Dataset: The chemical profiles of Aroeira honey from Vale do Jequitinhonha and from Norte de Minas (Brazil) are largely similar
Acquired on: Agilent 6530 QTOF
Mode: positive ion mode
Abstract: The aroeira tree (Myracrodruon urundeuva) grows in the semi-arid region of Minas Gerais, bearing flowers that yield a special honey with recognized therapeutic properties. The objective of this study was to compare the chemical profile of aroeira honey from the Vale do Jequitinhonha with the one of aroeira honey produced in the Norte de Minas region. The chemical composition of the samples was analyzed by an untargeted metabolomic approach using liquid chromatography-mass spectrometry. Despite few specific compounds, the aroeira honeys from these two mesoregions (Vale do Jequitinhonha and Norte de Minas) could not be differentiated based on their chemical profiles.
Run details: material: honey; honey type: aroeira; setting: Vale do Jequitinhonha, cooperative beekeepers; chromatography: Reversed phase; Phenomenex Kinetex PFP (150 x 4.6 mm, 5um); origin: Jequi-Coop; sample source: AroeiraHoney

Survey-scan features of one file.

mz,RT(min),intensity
219.056,10.73,4.6e3
393.295,10.73,3.4e3
179.066,10.73,3.1e3
135.074,10.73,2.7e3
414.267,10.73,2.5e3
119.045,10.73,2.4e3
109.009,10.73,2.1e3
103.050,10.73,2.0e3
447.069,10.73,1.9e3
333.000,10.73,1.3e3
564.356,10.73,1.3e3
120.050,10.73,1.3e3
421.151,10.73,1.2e3
515.151,10.73,1.2e3
253.099,10.73,1.1e3
281.092,10.73,1.1e3
281.030,10.73,4.8e3
151.071,10.73,4.6e3
369.144,10.73,4.6e3
265.052,10.73,4.1e3
134.067,10.73,3.1e3
453.078,10.73,2.9e3
627.174,10.73,2.3e3
255.079,10.73,1.3e3
108.053,10.73,1.3e3
303.138,10.73,1.2e3
296.999,10.73,1.2e3
127.034,10.73,1.2e3
513.174,10.73,1.1e3
189.061,10.74,3.1e3
220.091,10.74,2.3e3
190.044,10.74,1.6e3
365.102,10.74,1.3e3
350.110,10.74,1.3e3
255.024,10.74,1.2e3
250.997,10.74,1.2e3
501.185,10.74,1.1e3
244.937,10.75,1.9e3
441.294,10.75,1.5e3
221.006,10.75,1.3e3
407.127,10.75,1.2e3
296.145,10.75,1.2e3
211.021,10.75,1.1e3
165.050,10.76,2.5e3
141.952,10.76,1.2e3
148.073,10.76,1.2e3
105.066,10.77,3.0e3
318.153,10.77,1.4e3
410.088,10.77,1.2e3
295.140,10.77,1.1e3
260.019,10.78,2.7e3
373.179,10.78,2.0e3
280.093,10.78,1.8e3
583.288,10.78,1.4e3
127.069,10.78,1.3e3
401.156,10.78,3.0e3
198.047,10.78,2.1e3
137.092,10.78,2.0e3
363.130,10.79,5.3e3
176.067,10.79,4.3e3
223.091,10.79,1.4e3
339.133,10.79,1.1e3
285.120,10.80,2.6e3
118.913,10.80,2.5e3
371.123,10.80,2.4e3
147.075,10.80,1.6e3
345.146,10.80,1.2e3
367.062,10.81,1.8e3
346.123,10.81,1.6e3
244.120,10.81,1.3e3
127.035,10.81,1.2e3
375.183,10.82,1.2e3
249.135,10.83,1.6e3
260.084,10.83,1.5e3
109.024,10.83,1.5e3
170.992,10.83,1.4e3
321.128,10.83,1.3e3
371.163,10.84,2.2e3
307.082,10.84,2.0e3
267.109,10.84,3.8e3
177.123,10.84,2.9e3
139.071,10.84,2.5e3
165.088,10.84,2.0e3
119.083,10.84,1.6e3
187.107,10.84,1.4e3
409.176,10.84,1.1e3
110.005,10.85,3.3e3
209.111,10.85,3.0e3
145.071,10.85,2.6e3
135.112,10.85,2.5e3
163.108,10.85,2.1e3
129.098,10.85,1.6e3
150.122,10.85,1.4e3
136.109,10.85,1.2e3
111.077,10.86,3.0e3
109.060,10.86,1.3e3
204.977,10.86,1.1e3
271.111,10.87,1.6e3
353.152,10.87,1.5e3
181.118,10.87,1.4e3
121.097,10.87,1.3e3
183.096,10.87,1.3e3
363.107,10.88,1.4e3
271.148,10.88,1.3e3
341.266,10.88,1.2e3
317.107,10.88,1.2e3
102.124,10.89,2.1e3
278.077,10.89,1.4e3
297.122,10.89,1.1e3
273.170,10.89,1.6e3
229.132,10.89,1.6e3
352.208,10.90,3.8e3
241.102,10.90,1.5e3
282.121,10.90,1.3e3
325.210,10.90,1.2e3
186.145,10.90,1.2e3
365.112,10.91,4.4e3
275.134,10.91,2.7e3
265.099,10.91,1.6e3
111.084,10.91,1.4e3
175.003,10.92,5.0e3
381.146,10.92,2.5e3
121.096,10.92,1.4e3
241.137,10.92,1.3e3
134.888,10.92,1.2e3
257.067,10.92,1.2e3
317.115,10.92,1.1e3
351.134,10.92,1.1e3
253.099,10.93,2.8e3
167.102,10.93,1.9e3
372.214,10.93,1.6e3
195.098,10.93,1.4e3
347.199,10.94,3.8e3
439.181,10.94,3.3e3
200.055,10.94,1.4e3
221.040,10.94,1.2e3
399.145,10.94,1.4e3
365.183,10.94,1.2e3
409.086,10.95,2.2e3
327.140,10.95,1.7e3
345.146,10.95,1.4e3
427.096,10.96,4.5e3
217.042,10.96,1.5e3
114.087,10.96,1.4e3
126.964,10.96,1.3e3
401.168,10.96,1.2e3
289.084,10.96,1.1e3
282.111,10.96,1.1e3
279.114,10.96,1.1e3
613.339,10.97,4.8e3
273.165,10.97,3.1e3
109.061,10.97,1.9e3
119.081,10.97,1.7e3
174.050,10.97,1.6e3
127.033,10.97,1.3e3
221.110,10.97,1.2e3
499.145,10.97,1.2e3
318.161,10.98,2.0e3
360.176,10.98,2.0e3
186.144,10.98,1.7e3
309.130,10.98,1.6e3
262.102,10.98,1.6e3
116.926,10.98,1.5e3
147.077,10.98,1.2e3
239.122,10.98,1.2e3
376.082,10.99,3.0e3
333.148,10.99,2.9e3
326.145,10.99,2.8e3
245.112,10.99,2.7e3
344.130,10.99,2.4e3
360.110,10.99,2.2e3
233.113,10.99,2.1e3
205.081,10.99,2.0e3
360.172,10.99,1.9e3
109.065,10.99,1.6e3
283.107,10.99,1.6e3
217.117,10.99,1.5e3
287.141,10.99,1.5e3
599.213,10.99,1.4e3
241.064,10.99,1.4e3
131.080,10.99,1.3e3
371.031,10.99,1.3e3
285.112,10.99,1.3e3
238.118,10.99,1.3e3
193.045,10.99,1.3e3
334.149,10.99,1.2e3
136.108,10.99,1.1e3
483.170,11.00,1.9e3
203.103,11.00,1.7e3
284.120,11.00,1.7e3
179.099,11.00,1.3e3
227.104,11.00,1.2e3
241.068,11.00,1.2e3
377.043,11.00,1.2e3
151.030,11.00,1.1e3
325.100,11.00,4.1e3
121.024,11.00,3.1e3
315.152,11.00,3.0e3
256.103,11.00,2.7e3
240.940,11.00,2.6e3
279.154,11.00,1.9e3
389.147,11.00,1.6e3
345.142,11.00,1.5e3
363.114,11.00,1.4e3
579.289,11.00,1.4e3
158.055,11.00,1.3e3
161.090,11.00,1.2e3
223.091,11.00,1.2e3
280.150,11.00,1.2e3
419.315,11.00,1.1e3
221.041,11.00,1.1e3
329.167,11.01,3.5e3
187.082,11.01,3.0e3
297.236,11.01,2.9e3
325.268,11.01,1.1e3
453.340,11.02,1.1e3
321.127,11.03,5.5e3
189.122,11.03,1.8e3
188.069,11.03,1.6e3
121.095,11.03,1.4e3
475.323,11.03,1.2e3
221.111,11.03,1.1e3
247.126,11.04,3.8e3
144.040,11.04,3.3e3
369.140,11.04,1.5e3
275.110,11.04,1.4e3
335.127,11.04,1.1e3
355.168,11.05,4.8e3
281.132,11.05,2.3e3
149.092,11.05,1.7e3
209.109,11.05,2.8e3
507.211,11.05,1.3e3
185.067,11.06,2.8e3
408.152,11.06,2.2e3
275.114,11.06,1.6e3
141.955,11.06,1.3e3
213.038,11.06,1.3e3
167.029,11.06,1.2e3
167.104,11.06,1.1e3
323.136,11.07,4.1e3
265.019,11.07,1.6e3
327.133,11.07,1.6e3
376.126,11.07,1.2e3
313.169,11.07,1.1e3
245.086,11.08,3.4e3
287.145,11.08,1.8e3
943.993,11.08,1.4e3
307.106,11.08,1.4e3
347.160,11.08,1.4e3
265.102,11.08,1.1e3
305.153,11.08,1.1e3
398.137,11.09,2.2e3
344.147,11.09,2.2e3
449.788,11.09,1.9e3
516.207,11.09,1.9e3
471.173,11.09,1.3e3
123.112,11.09,1.2e3
261.125,11.09,1.1e3
148.107,11.10,3.7e3
227.113,11.10,2.5e3
365.107,11.11,4.7e3
243.118,11.11,1.6e3
401.108,11.11,1.5e3
291.113,11.11,1.1e3
237.106,11.11,1.1e3
349.096,11.11,3.8e3
232.129,11.11,2.5e3
391.121,11.11,1.2e3
387.092,11.12,4.7e3
345.148,11.12,2.5e3
228.060,11.12,2.4e3
309.123,11.12,1.6e3
407.121,11.12,1.4e3
367.147,11.12,1.1e3
445.792,11.13,2.4e3
221.085,11.13,2.0e3
327.140,11.13,1.9e3
351.132,11.13,1.8e3
348.113,11.13,1.5e3
215.116,11.13,1.2e3
289.123,11.13,1.1e3
285.125,11.14,3.3e3
108.076,11.14,2.6e3
247.081,11.14,2.4e3
203.074,11.14,2.0e3
286.126,11.14,1.1e3
483.169,11.15,2.4e3
201.074,11.15,2.0e3
146.056,11.15,1.7e3
160.071,11.15,1.7e3
186.115,11.16,1.5e3
162.052,11.16,1.4e3
375.186,11.16,1.3e3
170.992,11.16,1.3e3
371.153,11.16,1.3e3
407.125,11.16,1.2e3
344.145,11.16,3.2e3
267.111,11.16,2.2e3
120.040,11.16,2.1e3
148.035,11.16,2.0e3
217.045,11.16,1.4e3
127.034,11.16,1.4e3
401.173,11.16,1.3e3
162.049,11.17,1.6e3
134.887,11.17,1.1e3
449.195,11.18,4.8e3
151.107,11.18,4.0e3
329.164,11.18,2.4e3
415.124,11.18,1.8e3
120.079,11.18,1.4e3
124.987,11.18,1.4e3
261.037,11.18,1.3e3
331.174,11.18,1.1e3
444.241,11.18,1.1e3
321.124,11.19,3.2e3
657.364,11.19,3.1e3
340.173,11.19,3.1e3
109.062,11.19,1.8e3
348.154,11.19,1.8e3
136.073,11.19,1.4e3
273.215,11.19,1.1e3
123.112,11.20,2.6e3
169.118,11.20,1.6e3
209.109,11.20,1.5e3
229.138,11.20,1.4e3
158.055,11.20,1.3e3
548.325,11.20,1.2e3
517.222,11.20,1.1e3
484.176,11.20,1.1e3
362.213,11.21,5.0e3
553.280,11.21,4.5e3
248.086,11.21,2.0e3
111.040,11.21,2.0e3
516.211,11.21,1.8e3
331.169,11.21,1.5e3
311.137,11.21,1.3e3
110.064,11.21,1.1e3
351.091,11.21,3.3e3
149.054,11.21,2.1e3
459.157,11.21,1.9e3
182.186,11.21,1.5e3
363.108,11.21,1.4e3
401.178,11.21,1.2e3
139.106,11.21,1.2e3
483.173,11.22,3.8e3
251.084,11.22,2.6e3
305.059,11.22,2.0e3
133.097,11.22,1.5e3
350.097,11.22,1.4e3
476.176,11.22,1.3e3
295.147,11.22,1.1e3
160.987,11.23,4.9e3
347.162,11.23,1.6e3
123.076,11.23,1.6e3
268.060,11.23,1.3e3
445.170,11.23,1.1e3
353.297,11.24,1.8e3
105.030,11.24,1.5e3
335.137,11.24,1.3e3
446.170,11.24,1.2e3
121.024,11.25,2.3e3
371.124,11.25,1.3e3
303.173,11.25,1.2e3
299.135,11.26,3.4e3
441.293,11.26,1.3e3
371.163,11.27,2.9e3
231.144,11.27,2.0e3
113.959,11.27,1.9e3
427.100,11.27,1.5e3
111.086,11.27,1.4e3
217.100,11.27,1.1e3
118.061,11.28,5.3e3
135.040,11.28,3.1e3
239.121,11.28,2.1e3
403.188,11.28,1.2e3
117.055,11.28,1.2e3
163.070,11.28,1.1e3
199.996,11.29,2.3e3
245.074,11.29,2.0e3
119.082,11.29,1.3e3
110.067,11.29,1.2e3
177.084,11.30,1.7e3
116.045,11.30,1.5e3
179.065,11.30,1.3e3
308.085,11.30,1.2e3
144.040,11.31,5.1e3
109.097,11.31,4.2e3
159.077,11.31,1.4e3
253.102,11.31,1.4e3
446.167,11.32,4.0e3
253.098,11.32,1.8e3
211.058,11.32,1.5e3
253.137,11.32,1.2e3
149.055,11.32,1.8e3
161.056,11.32,1.8e3
135.112,11.32,1.6e3
504.175,11.32,1.5e3
126.945,11.32,1.2e3
181.118,11.32,1.2e3
261.122,11.33,1.2e3
